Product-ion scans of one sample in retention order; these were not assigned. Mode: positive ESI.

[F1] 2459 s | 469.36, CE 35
451.23 = 100
425.11 = 97
235.29 = 78
382.25 = 67
450.35 = 67
427.06 = 45
426.23 = 39
444.12 = 38
454.43 = 34
445.14 = 34

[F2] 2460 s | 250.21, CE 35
173.01 = 100
115.00 = 35
173.98 = 14
117.09 = 11
174.93 = 7
100.96 = 7
230.88 = 5
116.13 = 2
133.05 = 2

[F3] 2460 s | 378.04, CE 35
309.94 = 100
309.28 = 28
310.92 = 14
307.99 = 7

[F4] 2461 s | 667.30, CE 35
635.20 = 100
636.19 = 30
510.11 = 21
452.28 = 15
617.16 = 11
648.08 = 9
495.93 = 7
478.18 = 6
511.10 = 5
453.25 = 4

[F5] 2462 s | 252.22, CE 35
207.04 = 100
208.02 = 9
175.14 = 7
174.07 = 4
195.13 = 4
172.97 = 2
235.04 = 2
117.09 = 2
210.95 = 2

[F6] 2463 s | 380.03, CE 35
311.91 = 100
310.96 = 42
309.98 = 16
313.02 = 11

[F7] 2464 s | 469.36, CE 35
235.12 = 100
425.16 = 92
451.08 = 56
451.88 = 53
427.13 = 40
426.15 = 32
449.98 = 30
458.88 = 28
380.30 = 27
423.00 = 25

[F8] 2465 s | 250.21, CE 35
172.97 = 100
114.98 = 34
174.04 = 12
117.02 = 12
174.96 = 7
101.02 = 6
231.00 = 6
116.16 = 3

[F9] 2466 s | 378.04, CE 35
309.92 = 100
309.11 = 21
310.92 = 13
307.95 = 4

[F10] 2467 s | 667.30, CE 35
635.20 = 100
636.16 = 33
510.18 = 19
452.27 = 13
617.10 = 11
495.93 = 8
648.17 = 6
478.20 = 4
511.25 = 4
649.13 = 3

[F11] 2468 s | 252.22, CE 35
207.06 = 100
207.99 = 7
175.05 = 5
173.16 = 4
174.24 = 3
211.09 = 2
231.07 = 2

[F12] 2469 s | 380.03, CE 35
311.91 = 100
310.96 = 44
309.95 = 24
312.92 = 13

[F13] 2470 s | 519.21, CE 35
343.07 = 100
501.08 = 98
325.12 = 78
483.09 = 32
250.96 = 19
500.45 = 11
426.95 = 8
233.08 = 7
409.20 = 5
215.25 = 5

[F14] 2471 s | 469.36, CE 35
235.21 = 100
451.16 = 73
453.32 = 35
452.17 = 31
450.25 = 19
413.03 = 18
427.31 = 17
425.21 = 16
409.13 = 16
423.10 = 16

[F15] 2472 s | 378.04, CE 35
309.99 = 100
309.25 = 25
311.10 = 14
308.02 = 4

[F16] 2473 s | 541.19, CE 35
365.18 = 100
479.23 = 48
523.24 = 24
366.25 = 15
481.19 = 12
407.22 = 10
480.20 = 9
509.75 = 8
491.35 = 7
291.15 = 7

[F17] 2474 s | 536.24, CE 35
518.80 = 100
501.00 = 41
342.89 = 34
325.19 = 8
483.14 = 4

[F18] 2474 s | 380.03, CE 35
311.94 = 100
310.95 = 42
309.96 = 20
312.98 = 12

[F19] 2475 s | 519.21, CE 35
501.10 = 100
342.98 = 92
325.14 = 83
483.11 = 37
250.96 = 16
500.42 = 11
427.03 = 8
233.06 = 8
409.10 = 6
465.18 = 3

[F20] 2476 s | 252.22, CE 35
207.10 = 100
175.03 = 7
208.18 = 6
174.00 = 4
233.00 = 3
173.05 = 3
235.16 = 2
195.17 = 2

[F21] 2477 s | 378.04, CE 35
309.92 = 100
309.15 = 26
310.94 = 12
307.94 = 6

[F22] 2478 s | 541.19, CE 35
365.16 = 100
479.21 = 47
523.13 = 19
366.22 = 16
407.12 = 13
481.20 = 11
291.08 = 8
491.33 = 8
480.16 = 7
524.18 = 6

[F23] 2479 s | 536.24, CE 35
518.82 = 100
501.01 = 40
342.94 = 33
325.15 = 12
483.23 = 4
500.40 = 4
427.09 = 2

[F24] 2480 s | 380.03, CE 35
311.95 = 100
310.94 = 42
309.89 = 18
313.01 = 12

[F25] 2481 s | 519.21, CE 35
500.99 = 100
342.97 = 95
325.14 = 80
483.06 = 32
251.03 = 20
426.99 = 7
233.16 = 6
215.17 = 5
307.23 = 4
409.05 = 4

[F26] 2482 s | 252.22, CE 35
207.09 = 100
208.06 = 8
174.99 = 6
173.03 = 3
174.23 = 3
195.16 = 3
114.98 = 2

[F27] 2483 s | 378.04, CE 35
309.91 = 100
309.15 = 22
310.97 = 14
307.97 = 5

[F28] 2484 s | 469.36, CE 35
235.28 = 100
451.13 = 49
381.19 = 41
306.18 = 34
450.09 = 25
425.34 = 22
452.16 = 22
453.14 = 20
449.14 = 19
379.98 = 17

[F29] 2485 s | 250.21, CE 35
173.00 = 100
114.94 = 32
117.01 = 11
174.06 = 9
175.03 = 6
230.98 = 5
101.04 = 5
116.04 = 2

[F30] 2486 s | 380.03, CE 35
311.97 = 100
310.98 = 42
310.03 = 17
312.93 = 11

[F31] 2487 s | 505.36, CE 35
271.21 = 100
459.21 = 47
486.13 = 24
487.32 = 23
416.25 = 19
494.98 = 18
258.25 = 17
460.16 = 15
463.18 = 13
469.08 = 13

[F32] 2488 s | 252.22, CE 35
207.11 = 100
208.07 = 9
175.10 = 5
174.10 = 2
173.01 = 2
233.11 = 2

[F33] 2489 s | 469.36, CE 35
235.18 = 100
451.10 = 52
439.23 = 26
423.26 = 25
355.16 = 24
453.04 = 22
450.42 = 22
293.17 = 22
315.12 = 22
422.18 = 20

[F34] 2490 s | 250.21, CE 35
173.07 = 100
114.95 = 30
117.05 = 11
174.08 = 9
174.98 = 9
230.88 = 6
101.08 = 5
116.07 = 3
132.92 = 2

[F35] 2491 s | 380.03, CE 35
311.92 = 100
310.96 = 40
310.03 = 17
312.92 = 12

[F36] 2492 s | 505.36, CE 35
271.26 = 100
487.18 = 31
459.08 = 31
488.45 = 22
458.12 = 18
486.14 = 18
416.04 = 17
417.10 = 16
482.04 = 12
431.77 = 10

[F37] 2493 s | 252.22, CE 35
207.05 = 100
208.08 = 8
175.06 = 5
173.04 = 3
174.16 = 2
235.30 = 2

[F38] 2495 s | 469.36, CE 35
235.29 = 100
450.88 = 62
452.17 = 32
306.23 = 32
353.19 = 26
438.92 = 25
424.97 = 23
458.93 = 21
450.05 = 21
453.24 = 20

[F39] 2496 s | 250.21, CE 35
173.02 = 100
115.00 = 37
117.11 = 14
174.07 = 11
175.02 = 9
101.04 = 7
231.02 = 5
116.14 = 4
133.01 = 2

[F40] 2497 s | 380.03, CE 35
312.00 = 100
311.00 = 38
309.99 = 15
313.03 = 14

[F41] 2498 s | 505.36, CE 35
271.18 = 100
459.07 = 49
488.15 = 48
487.12 = 29
415.50 = 26
461.12 = 24
486.15 = 23
482.20 = 22
417.51 = 15
460.14 = 14

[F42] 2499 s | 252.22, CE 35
207.07 = 100
208.12 = 12
175.07 = 6
195.18 = 4
233.15 = 3
173.01 = 3
174.27 = 3

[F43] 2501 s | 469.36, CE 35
235.24 = 100
451.32 = 96
425.11 = 62
450.30 = 48
459.51 = 46
306.06 = 41
427.22 = 40
422.78 = 40
452.26 = 35
307.16 = 31

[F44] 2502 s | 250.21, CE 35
172.95 = 100
114.95 = 31
174.02 = 11
117.05 = 10
175.13 = 7
101.11 = 5
230.92 = 4
115.92 = 3

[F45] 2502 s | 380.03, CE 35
311.98 = 100
311.02 = 46
309.98 = 23
312.92 = 12

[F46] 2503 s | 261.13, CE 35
261.22 = 100
98.11 = 87
242.12 = 31
204.13 = 28
218.85 = 28
243.05 = 26
215.07 = 13
216.12 = 12
244.26 = 10
221.09 = 10

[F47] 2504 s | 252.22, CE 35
207.08 = 100
208.09 = 8
175.03 = 5
173.00 = 3
195.17 = 3
174.05 = 3

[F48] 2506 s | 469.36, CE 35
235.26 = 100
451.26 = 47
450.03 = 39
452.15 = 37
424.16 = 31
423.04 = 31
458.71 = 23
382.38 = 21
427.32 = 21
453.17 = 20

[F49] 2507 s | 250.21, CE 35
173.02 = 100
114.97 = 30
173.95 = 11
117.14 = 10
174.98 = 10
100.95 = 6
230.94 = 6
116.11 = 4

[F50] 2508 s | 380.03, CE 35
311.95 = 100
310.95 = 44
310.03 = 16
312.90 = 12

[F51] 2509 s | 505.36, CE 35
271.20 = 100
461.14 = 22
459.14 = 20
487.06 = 18
379.33 = 16
462.13 = 11
460.23 = 10
488.13 = 9
486.18 = 8
431.50 = 6

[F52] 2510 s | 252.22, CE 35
207.07 = 100
208.06 = 7
175.08 = 6
174.11 = 3
173.08 = 3

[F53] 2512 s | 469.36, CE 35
235.21 = 100
450.18 = 48
452.11 = 45
450.99 = 45
426.98 = 25
460.22 = 23
452.93 = 22
428.17 = 22
422.66 = 22
458.50 = 21

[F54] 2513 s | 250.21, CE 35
173.00 = 100
114.97 = 31
117.10 = 13
174.03 = 11
175.05 = 9
101.14 = 6
230.92 = 6
116.07 = 2

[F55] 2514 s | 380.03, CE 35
311.96 = 100
310.96 = 44
309.94 = 22
313.00 = 13

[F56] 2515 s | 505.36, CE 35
271.18 = 100
459.07 = 34
487.22 = 25
460.13 = 19
486.26 = 18
482.17 = 16
416.42 = 13
488.23 = 12
344.23 = 11
415.09 = 10

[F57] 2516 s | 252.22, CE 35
207.09 = 100
208.16 = 8
175.10 = 5
195.15 = 4
174.08 = 4
172.89 = 3
211.08 = 3

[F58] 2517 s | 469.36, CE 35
235.26 = 100
450.43 = 86
426.70 = 62
451.26 = 54
423.14 = 47
433.10 = 42
452.16 = 41
425.44 = 39
427.35 = 37
380.17 = 36

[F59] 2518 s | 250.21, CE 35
173.02 = 100
115.09 = 31
174.01 = 12
117.13 = 10
174.95 = 8
230.89 = 6
101.08 = 5
132.89 = 2
116.01 = 2

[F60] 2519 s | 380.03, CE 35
311.91 = 100
310.93 = 43
309.93 = 21
312.87 = 12

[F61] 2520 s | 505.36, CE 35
271.17 = 100
459.26 = 19
487.95 = 19
486.13 = 18
487.10 = 17
458.07 = 8
481.19 = 7
488.90 = 7
482.37 = 7
445.08 = 6

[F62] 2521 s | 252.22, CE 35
207.03 = 100
208.08 = 9
175.12 = 5
173.00 = 3
235.03 = 3
174.19 = 2

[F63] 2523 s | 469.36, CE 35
433.18 = 100
450.17 = 60
451.07 = 36
452.09 = 26
427.03 = 25
271.22 = 25
235.30 = 24
381.44 = 18
434.29 = 15
447.28 = 15

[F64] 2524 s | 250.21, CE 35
173.04 = 100
114.96 = 33
117.02 = 10
174.06 = 9
174.99 = 6
101.06 = 5
231.00 = 5

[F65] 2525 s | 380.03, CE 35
311.92 = 100
310.92 = 42
309.96 = 19
312.97 = 12

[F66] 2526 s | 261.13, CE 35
261.20 = 100
97.98 = 64
242.04 = 29
218.82 = 23
243.04 = 16
204.08 = 14
244.09 = 13
214.90 = 8
217.15 = 7
140.13 = 6

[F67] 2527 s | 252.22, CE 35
207.02 = 100
208.10 = 9
175.00 = 8
173.08 = 3
195.06 = 3
197.15 = 2
174.07 = 2

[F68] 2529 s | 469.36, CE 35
235.31 = 100
433.17 = 80
451.32 = 63
450.46 = 52
434.17 = 50
425.12 = 40
271.25 = 40
427.12 = 35
453.23 = 24
379.67 = 21

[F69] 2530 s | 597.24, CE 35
246.98 = 100
264.88 = 69
579.08 = 19
434.20 = 18
578.31 = 16
417.25 = 15
422.89 = 14
424.81 = 14
201.09 = 12
577.70 = 11

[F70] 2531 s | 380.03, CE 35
311.96 = 100
310.97 = 40
309.96 = 14
313.01 = 12

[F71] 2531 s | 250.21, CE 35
173.01 = 100
114.95 = 34
117.09 = 10
174.03 = 10
175.00 = 8
101.08 = 6
230.98 = 5
116.21 = 3

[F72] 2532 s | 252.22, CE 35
207.01 = 100
208.04 = 10
175.10 = 6
115.11 = 3
174.03 = 3
173.06 = 3
235.09 = 3
195.15 = 2

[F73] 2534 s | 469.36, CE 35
235.27 = 100
451.28 = 43
452.47 = 40
450.23 = 39
426.85 = 39
425.25 = 36
423.09 = 33
454.32 = 27
428.97 = 27
453.28 = 24

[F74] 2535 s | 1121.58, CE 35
1065.64 = 100
1105.72 = 22
975.02 = 11
615.26 = 10
994.64 = 9
457.22 = 8
1037.74 = 4
1095.71 = 3
439.43 = 3
863.45 = 2

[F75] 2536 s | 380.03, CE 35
311.92 = 100
310.95 = 45
309.95 = 17
312.99 = 14

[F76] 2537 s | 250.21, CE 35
173.00 = 100
114.96 = 32
174.01 = 10
117.01 = 10
174.97 = 8
230.93 = 6
101.07 = 5
116.13 = 3

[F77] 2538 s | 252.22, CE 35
207.08 = 100
208.11 = 8
175.03 = 6
173.13 = 4
234.95 = 3
174.01 = 2
195.14 = 2

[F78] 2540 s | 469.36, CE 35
235.23 = 100
451.22 = 39
433.12 = 35
423.13 = 26
458.70 = 21
453.33 = 21
426.99 = 20
382.01 = 16
425.04 = 16
452.28 = 15

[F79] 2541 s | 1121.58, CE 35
1065.64 = 100
1105.63 = 26
975.08 = 10
994.59 = 7
615.23 = 7
1037.69 = 6
457.25 = 5
1095.58 = 3
439.35 = 3
863.63 = 3

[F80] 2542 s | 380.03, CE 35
311.99 = 100
310.99 = 45
310.00 = 19
312.97 = 11

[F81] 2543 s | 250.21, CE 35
173.01 = 100
114.93 = 33
117.04 = 12
174.05 = 11
175.07 = 8
101.09 = 7
230.90 = 5
115.94 = 3
133.07 = 2

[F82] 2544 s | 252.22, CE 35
207.05 = 100
208.14 = 8
175.00 = 5
173.96 = 4
195.31 = 2
172.96 = 2

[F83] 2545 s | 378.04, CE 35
309.92 = 100
309.11 = 24
310.97 = 14
307.92 = 6

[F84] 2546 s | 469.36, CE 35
235.18 = 100
451.15 = 46
433.22 = 43
425.23 = 38
450.08 = 27
453.19 = 26
423.01 = 25
452.08 = 24
380.10 = 22
382.21 = 20

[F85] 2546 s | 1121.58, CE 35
1065.60 = 100
1105.63 = 24
615.14 = 12
457.13 = 9
994.55 = 9
794.83 = 6
974.98 = 5
439.28 = 4
1037.70 = 4
1095.63 = 3

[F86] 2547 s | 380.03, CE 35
311.95 = 100
310.97 = 43
310.02 = 18
312.91 = 14

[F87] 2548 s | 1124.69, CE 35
1065.61 = 100
1066.64 = 62
1105.66 = 23
1067.65 = 23
1106.65 = 15
994.55 = 7
1107.62 = 6
1068.62 = 4
1038.69 = 3
1037.65 = 3

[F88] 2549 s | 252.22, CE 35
207.11 = 100
208.18 = 10
175.14 = 6
233.01 = 5
174.10 = 3
195.30 = 3
173.06 = 3
235.03 = 2

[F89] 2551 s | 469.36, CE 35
235.20 = 100
452.15 = 90
380.92 = 81
459.06 = 77
451.14 = 75
453.02 = 69
450.05 = 63
184.13 = 55
425.24 = 55
433.24 = 52

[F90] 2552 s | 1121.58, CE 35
1065.61 = 100
1105.72 = 25
994.56 = 7
1037.83 = 4
615.17 = 3
1095.65 = 3
863.59 = 3
898.55 = 2

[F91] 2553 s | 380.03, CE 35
311.98 = 100
310.97 = 43
310.01 = 23
312.94 = 13

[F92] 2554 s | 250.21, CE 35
172.98 = 100
114.98 = 28
117.14 = 13
174.00 = 9
175.03 = 8
230.84 = 5
101.06 = 5

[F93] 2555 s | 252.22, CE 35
207.09 = 100
208.16 = 7
175.13 = 5
195.19 = 3
174.22 = 2
233.06 = 2
173.18 = 2

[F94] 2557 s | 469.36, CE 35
235.15 = 100
451.26 = 46
450.06 = 30
381.35 = 27
337.07 = 25
452.23 = 25
460.31 = 24
382.21 = 23
425.08 = 23
424.25 = 22

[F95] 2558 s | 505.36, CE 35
271.26 = 100
459.11 = 39
487.09 = 24
486.01 = 21
494.80 = 16
329.14 = 13
460.28 = 13
488.26 = 12
469.08 = 11
424.88 = 10

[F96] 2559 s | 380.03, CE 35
311.90 = 100
310.96 = 40
309.98 = 15
312.98 = 13

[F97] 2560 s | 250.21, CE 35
172.98 = 100
114.99 = 28
117.10 = 13
173.95 = 7
175.03 = 5
230.99 = 5
101.06 = 4
115.96 = 2

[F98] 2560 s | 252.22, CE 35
207.06 = 100
208.26 = 12
175.05 = 5
195.02 = 3
173.10 = 3
174.21 = 2

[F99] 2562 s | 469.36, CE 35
235.30 = 100
451.33 = 53
381.30 = 22
450.24 = 22
452.26 = 21
382.24 = 20
459.46 = 18
425.00 = 17
423.04 = 16
432.97 = 15

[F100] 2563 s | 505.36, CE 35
271.22 = 100
487.11 = 27
486.03 = 21
459.09 = 21
482.19 = 15
488.23 = 14
494.72 = 9
457.90 = 8
460.12 = 8
489.48 = 7

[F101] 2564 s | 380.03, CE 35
311.97 = 100
310.99 = 42
310.00 = 19
312.98 = 13

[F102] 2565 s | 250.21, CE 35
172.96 = 100
114.95 = 29
116.96 = 10
174.04 = 10
175.03 = 8
101.07 = 5
230.94 = 5
116.03 = 3

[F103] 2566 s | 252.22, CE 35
207.11 = 100
208.05 = 9
175.12 = 4

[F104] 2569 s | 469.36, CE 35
235.26 = 100
451.05 = 71
452.07 = 41
426.60 = 40
380.92 = 38
460.26 = 37
449.92 = 32
425.25 = 28
422.78 = 28
428.15 = 23

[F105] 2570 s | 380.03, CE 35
312.00 = 100
311.01 = 44
310.00 = 16
312.97 = 14

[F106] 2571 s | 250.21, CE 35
173.02 = 100
114.97 = 30
117.05 = 12
174.00 = 10
174.98 = 8
100.95 = 6
230.92 = 5
115.99 = 2

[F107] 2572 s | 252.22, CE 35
207.02 = 100
208.06 = 9
175.20 = 3
195.06 = 2

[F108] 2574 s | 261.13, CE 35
261.29 = 100
98.07 = 84
242.23 = 28
244.14 = 24
218.80 = 21
243.14 = 19
240.40 = 15
214.93 = 14
220.08 = 13
245.03 = 12

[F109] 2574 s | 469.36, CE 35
235.35 = 100
426.95 = 68
382.22 = 64
451.19 = 60
450.35 = 54
381.15 = 37
452.29 = 34
301.35 = 32
453.25 = 31
425.06 = 27

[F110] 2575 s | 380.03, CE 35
311.97 = 100
311.02 = 44
309.95 = 15
312.98 = 12

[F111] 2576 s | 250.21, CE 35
172.98 = 100
114.94 = 31
117.13 = 11
173.99 = 10
174.95 = 7
101.06 = 5
231.02 = 5
116.15 = 3

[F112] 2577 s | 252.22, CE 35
207.09 = 100
208.22 = 8
195.15 = 3
175.18 = 2

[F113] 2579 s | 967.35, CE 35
432.99 = 100
287.18 = 67
595.04 = 7
337.29 = 4
946.92 = 3
373.06 = 2

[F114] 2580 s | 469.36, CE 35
235.19 = 100
451.28 = 64
382.36 = 61
459.14 = 57
450.12 = 56
427.39 = 43
452.24 = 36
381.38 = 32
301.26 = 29
433.37 = 28

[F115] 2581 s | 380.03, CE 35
311.96 = 100
311.02 = 45
309.95 = 25
312.97 = 13

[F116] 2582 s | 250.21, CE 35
173.03 = 100
114.95 = 29
174.03 = 11
117.19 = 10
175.01 = 8
230.94 = 6
101.01 = 5
116.37 = 5

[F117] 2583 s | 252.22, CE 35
207.06 = 100
208.09 = 11
175.08 = 5
195.04 = 3
235.18 = 2

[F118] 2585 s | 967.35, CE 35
433.04 = 100
287.14 = 64
594.99 = 7
337.28 = 5
926.39 = 3
355.05 = 2
953.38 = 2

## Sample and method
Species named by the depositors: Lotus japonicus
Instrument: LTQ-FT (Thermo Fisher Scientific)
Run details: organism: Lotus japonicus; ecotype: B-129; tissue: leaf
Project: Metabolic profiling of flavonoids in Lotus japonicus
